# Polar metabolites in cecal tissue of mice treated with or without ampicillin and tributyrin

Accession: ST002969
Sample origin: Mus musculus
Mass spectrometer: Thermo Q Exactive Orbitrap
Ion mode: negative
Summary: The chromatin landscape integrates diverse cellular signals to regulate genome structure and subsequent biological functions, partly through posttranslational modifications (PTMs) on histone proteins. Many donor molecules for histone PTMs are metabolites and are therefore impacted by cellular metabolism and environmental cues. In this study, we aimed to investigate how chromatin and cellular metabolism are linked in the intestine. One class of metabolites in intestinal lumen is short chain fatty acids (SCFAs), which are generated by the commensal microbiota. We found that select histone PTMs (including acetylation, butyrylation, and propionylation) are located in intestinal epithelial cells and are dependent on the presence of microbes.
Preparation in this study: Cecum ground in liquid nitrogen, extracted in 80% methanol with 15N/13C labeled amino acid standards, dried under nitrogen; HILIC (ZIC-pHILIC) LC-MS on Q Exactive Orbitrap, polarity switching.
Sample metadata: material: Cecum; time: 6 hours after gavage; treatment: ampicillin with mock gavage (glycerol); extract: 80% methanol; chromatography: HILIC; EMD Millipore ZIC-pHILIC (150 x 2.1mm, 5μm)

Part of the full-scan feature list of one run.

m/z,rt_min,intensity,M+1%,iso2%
65.014,0.20,4.2e5,-,-
82.041,1.13,5.3e5,-,-
65.014,1.13,3.9e5,-,-
106.041,1.59,6.5e6,5,1
82.041,1.62,5.4e5,5,-
725.513,1.89,8.5e5,49,-
489.278,1.89,7.5e5,34,14
465.304,1.92,1.2e8,30,3
865.502,1.92,2.6e7,55,24
819.518,1.92,8.2e6,49,24
817.503,1.92,7.2e6,52,-
473.282,1.92,5.4e6,29,7
699.497,1.92,3.0e6,49,-
701.513,1.92,2.2e6,39,10
841.502,1.92,2.1e6,53,-
793.502,1.92,1.8e6,-,-
479.320,1.92,1.7e6,31,-
727.529,1.92,1.6e6,57,29
843.517,1.92,1.3e6,50,-
653.301,1.92,1.1e6,33,9
723.497,1.92,9.4e5,44,-
791.488,1.92,8.0e5,48,-
839.487,1.92,7.2e5,50,-
493.336,1.92,6.0e5,30,-
751.531,1.92,6.0e5,-,-
815.487,1.92,5.9e5,52,-
845.532,1.92,5.7e5,51,-
491.320,1.92,5.3e5,42,-
778.539,1.92,5.2e5,42,-
752.531,1.92,4.7e5,34,-
750.508,1.92,4.2e5,-,-
298.943,1.94,2.1e6,4,5
463.289,1.95,4.6e6,32,-
477.304,1.95,2.2e6,29,-
749.587,1.95,4.2e5,69,27
65.014,1.97,4.6e5,-,-
65.998,1.97,4.0e5,-,-
509.330,1.98,8.3e5,-,-
479.283,2.01,4.7e5,-,-
72.993,2.03,4.4e5,-,-
591.340,2.04,4.1e5,-,-
279.163,2.06,1.1e6,18,-
293.179,2.06,1.1e6,16,-
165.041,2.06,4.0e5,-,-
697.293,2.07,5.2e6,40,9
637.361,2.07,8.9e5,47,-
651.376,2.07,7.7e5,32,-
623.345,2.07,7.6e5,37,-
637.505,2.07,3.9e5,-,-
325.184,2.09,2.9e7,20,5
265.148,2.09,2.4e7,13,4
339.200,2.09,9.3e6,23,5
307.158,2.09,1.7e6,13,49
293.143,2.09,1.4e6,11,-
363.018,2.09,7.1e5,20,-
309.174,2.09,6.2e5,13,-
681.296,2.10,1.5e7,38,9
655.422,2.10,2.8e6,43,10
778.512,2.10,5.8e5,52,-
714.454,2.10,4.8e5,36,-
640.399,2.10,4.7e5,38,-
495.315,2.10,4.3e5,-,-
441.253,2.10,4.1e5,-,-
689.537,2.10,3.9e5,61,-
663.521,2.10,3.8e5,-,-
311.169,2.12,3.6e7,19,5
297.153,2.12,2.0e7,18,4
72.994,2.12,1.1e6,-,-
283.137,2.12,9.0e5,15,-
386.237,2.12,7.8e5,28,-
323.169,2.12,6.9e5,16,-
388.253,2.12,6.1e5,42,-
275.169,2.12,5.8e5,-,-
183.012,2.12,4.9e5,-,-
410.237,2.12,4.0e5,27,-
686.421,2.13,1.6e6,46,9
794.506,2.13,1.4e6,-,-
700.437,2.13,1.3e6,49,-
481.299,2.13,1.2e6,34,-
795.514,2.13,1.2e6,57,-
507.315,2.13,9.4e5,-,-
457.226,2.13,8.6e5,26,-
490.357,2.13,8.3e5,31,-
672.405,2.13,6.9e5,50,-
840.557,2.13,6.4e5,-,-
655.148,2.13,4.7e5,28,-
462.326,2.13,4.5e5,-,-
731.524,2.13,4.1e5,43,-
446.331,2.13,3.9e5,-,-
327.233,2.15,6.0e6,22,-
107.036,2.15,2.5e6,-,-
269.122,2.15,1.3e6,12,-
362.237,2.15,1.1e6,17,-
329.249,2.15,1.1e6,18,-
311.296,2.15,8.2e5,22,-
295.137,2.15,6.6e5,20,-
132.057,2.15,6.5e5,-,-
255.106,2.15,6.3e5,-,-
120.057,2.15,3.9e5,-,-
747.518,2.16,7.3e7,-,-
